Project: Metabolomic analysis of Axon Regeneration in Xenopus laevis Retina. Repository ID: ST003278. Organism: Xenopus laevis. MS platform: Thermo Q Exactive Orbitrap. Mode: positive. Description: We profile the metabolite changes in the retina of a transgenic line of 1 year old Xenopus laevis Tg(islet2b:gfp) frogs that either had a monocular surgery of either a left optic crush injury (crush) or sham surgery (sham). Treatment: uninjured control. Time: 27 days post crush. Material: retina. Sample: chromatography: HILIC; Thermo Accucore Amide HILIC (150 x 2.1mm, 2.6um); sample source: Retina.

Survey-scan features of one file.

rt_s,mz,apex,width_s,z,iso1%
180,285.327,2.8e5,6,-,-
180,296.294,2.2e5,3,-,-
180,337.145,2.2e5,10,-,-
180,353.144,1.9e5,10,-,-
180,200.237,1.7e5,17,-,-
180,272.294,1.7e5,7,-,-
180,608.383,1.6e5,7,-,-
180,88.060,1.5e5,5,-,-
180,702.541,1.5e5,17,-,-
180,214.252,1.5e5,32,-,-
180,740.521,1.4e5,17,1,58
180,478.291,1.4e5,12,-,-
180,762.504,1.3e5,21,1,58
180,600.392,1.3e5,21,-,-
180,91.054,1.3e5,6,-,-
181,314.324,1.8e5,16,-,-
181,252.143,1.7e5,17,-,-
182,880.583,3.4e5,6,1,66
182,854.567,1.5e5,7,-,-
183,832.583,1.3e6,4,1,58
183,804.551,8.2e5,3,1,54
183,96.056,3.6e5,172,-,-
183,818.603,2.8e5,6,1,49
184,92.732,2.2e5,7,-,-
184,134.081,1.4e5,4,-,-
185,166.072,1.7e6,9,-,-
185,228.232,1.5e6,12,1,17
185,130.159,1.4e6,31,1,8
185,257.302,1.2e6,4,1,8
185,299.305,1.1e6,43,1,19
185,271.273,1.1e6,47,1,17
185,313.320,9.5e5,26,-,-
185,299.313,9.3e5,15,-,-
185,314.304,8.4e5,36,1,23
185,258.278,8.2e5,39,-,-
185,182.190,7.0e5,25,-,-
185,369.383,5.7e5,14,1,26
185,402.356,5.7e5,12,1,22
185,230.247,5.3e5,25,1,15
185,124.087,4.8e5,24,-,-
185,193.133,3.7e5,49,-,-
185,599.388,3.5e5,40,-,-
185,334.337,2.6e5,4,-,-
185,334.286,2.5e5,27,-,-
185,635.365,1.8e5,13,-,-
185,229.271,1.8e5,27,-,-
185,172.169,1.7e5,4,-,-
185,91.054,1.7e5,4,-,-
185,440.266,1.5e5,53,-,-
185,286.292,1.5e5,27,-,-
185,704.557,1.4e5,7,-,-
186,84.058,8.3e5,50,-,-
186,554.286,2.7e5,45,1,35
187,786.599,1.5e6,3,1,49
187,780.552,1.1e6,6,1,49
187,782.568,9.0e5,4,1,46
187,808.582,8.8e5,6,1,60
187,730.536,8.8e5,3,1,49
187,784.583,6.4e5,3,1,46
187,810.599,5.5e5,4,1,56
187,744.588,3.2e5,3,-,-
187,756.551,3.1e5,4,-,-
187,528.270,1.8e5,5,-,-
188,353.144,1.6e5,15,-,-
189,104.107,2.2e6,4,1,5
189,86.097,2.0e6,7,-,-
189,146.117,8.9e5,4,-,-
189,282.315,4.7e5,4,-,-
189,88.112,4.1e5,7,-,-
189,360.237,1.8e5,19,-,-
192,114.066,2.2e5,37,-,-
193,272.185,1.6e6,10,1,15
193,285.289,7.4e5,44,-,-
193,878.567,6.7e5,16,1,58
193,285.327,2.6e5,8,-,-
193,244.226,1.4e5,41,-,-
193,906.598,1.3e5,12,1,66
195,346.221,2.9e5,16,1,17
195,792.588,2.2e5,19,-,-
195,92.732,2.1e5,16,-,-
195,79.030,2.0e5,115,-,-
195,89.618,1.9e5,15,-,-
195,778.536,1.8e5,18,1,58
201,83.056,3.1e5,8,-,-
201,785.587,1.6e5,22,-,-
202,762.588,1.4e6,20,-,-
202,730.536,6.2e5,16,-,-
202,811.602,2.1e5,23,1,31
202,747.571,1.5e5,13,-,-
202,704.520,1.4e5,21,1,46
203,67.030,1.6e5,139,-,-
205,746.603,2.0e6,19,1,51
205,788.615,9.1e5,20,1,49
205,706.536,6.6e5,17,1,41
205,84.508,6.1e5,20,-,-
205,718.572,3.9e5,16,1,43
205,81.394,3.1e5,20,-,-
205,746.568,2.6e5,21,-,-
205,84.620,2.5e5,19,-,-
205,763.590,2.3e5,10,-,-
205,84.508,2.1e5,17,-,-
205,81.618,1.9e5,14,-,-
208,80.050,3.4e5,127,-,-
209,180.058,5.3e5,6,-,-
209,206.082,2.7e5,7,-,-
209,708.509,1.9e5,6,1,41
209,460.268,1.4e5,8,-,-
210,578.904,2.3e5,4,-,-
210,564.888,2.0e5,4,-,-
211,83.053,1.5e5,14,-,-
212,248.221,2.0e6,19,1,14
212,136.112,7.8e5,27,1,12
212,83.056,2.8e5,8,-,-
212,650.437,1.8e5,23,1,44
213,881.513,2.3e5,17,-,-
213,763.602,2.0e5,7,-,-
213,385.378,1.4e5,14,-,-
213,908.541,1.3e5,13,-,-
216,216.195,2.0e5,22,-,-
217,880.509,3.8e5,15,-,-
217,502.291,2.7e5,24,1,30
217,101.108,2.4e5,61,-,-
217,882.526,1.6e5,23,1,61
218,138.066,1.6e6,185,1,8
218,95.024,6.7e5,176,-,-
218,94.065,2.1e5,125,-,-
220,84.081,2.4e5,173,-,-
221,134.081,1.6e5,15,-,-
221,343.294,1.5e5,32,-,-
222,278.066,1.5e5,5,-,-
223,84.058,7.1e5,6,-,-
223,100.039,3.3e5,177,-,-
223,199.001,1.4e5,8,-,-
225,337.239,6.7e5,5,-,-
225,360.361,6.4e5,5,-,-
225,146.117,5.7e5,5,-,-
225,143.118,5.0e5,38,-,-
225,378.197,4.9e5,7,-,-
225,127.123,3.6e5,42,-,-
225,368.424,3.2e5,5,-,-
225,180.058,3.1e5,5,-,-
225,124.112,2.2e5,25,-,-
225,210.159,1.8e5,29,-,-
225,167.154,1.6e5,5,-,-
225,570.354,1.6e5,10,1,29
225,348.325,1.4e5,5,-,-
226,104.107,1.1e6,5,-,-
226,86.097,1.1e6,5,-,-
226,703.573,8.3e5,16,1,49
226,155.117,5.9e5,46,1,10
226,542.322,5.1e5,20,1,28
226,544.338,4.6e5,16,1,33
226,836.541,4.3e5,27,1,56
226,195.149,4.3e5,28,-,-
226,497.341,3.9e5,27,-,-
226,171.149,3.1e5,22,-,-
226,500.276,2.9e5,19,-,-
226,520.339,2.4e5,21,-,-
226,144.138,1.9e5,43,-,-
226,153.138,1.7e5,75,-,-
226,482.323,1.7e5,12,-,-
226,808.582,1.5e5,7,-,-
226,480.307,1.4e5,13,-,-
226,191.154,1.3e5,30,-,-
231,496.338,1.5e6,28,-,-
231,494.322,1.2e6,27,-,-
232,83.056,3.2e5,5,-,-
233,134.081,1.9e5,18,-,-
235,202.179,5.1e5,4,-,-
235,495.326,2.8e5,30,-,-
235,524.369,1.3e5,20,-,-
236,74.096,1.5e5,21,-,-
237,135.114,6.7e5,4,-,-
237,83.056,3.1e5,14,-,-
237,87.056,2.6e5,30,-,-
238,197.114,4.8e5,21,-,-
239,158.154,2.5e6,18,1,10
239,251.161,2.3e5,15,-,-
239,353.185,2.0e5,17,-,-
239,112.095,2.0e5,26,-,-
239,315.263,1.8e5,24,-,-
239,196.144,1.7e5,40,-,-
239,345.310,1.4e5,26,-,-
239,813.682,1.3e5,30,-,-
240,83.063,3.1e5,6,-,-
241,282.315,1.6e5,6,-,-
243,166.122,1.5e5,34,-,-
244,104.107,2.3e6,5,-,-
244,97.076,2.1e6,29,1,5
244,86.097,1.8e6,6,-,-
244,88.112,4.9e5,18,-,-
244,69.045,4.8e5,6,-,-
244,99.092,3.0e5,19,-,-
244,73.077,1.3e5,18,-,-
245,83.053,1.5e5,7,-,-
246,210.133,1.1e6,4,-,-
246,91.113,5.5e5,142,-,-
246,124.097,2.2e5,112,-,-
247,152.056,2.2e6,9,-,-
247,119.126,1.2e6,16,1,3
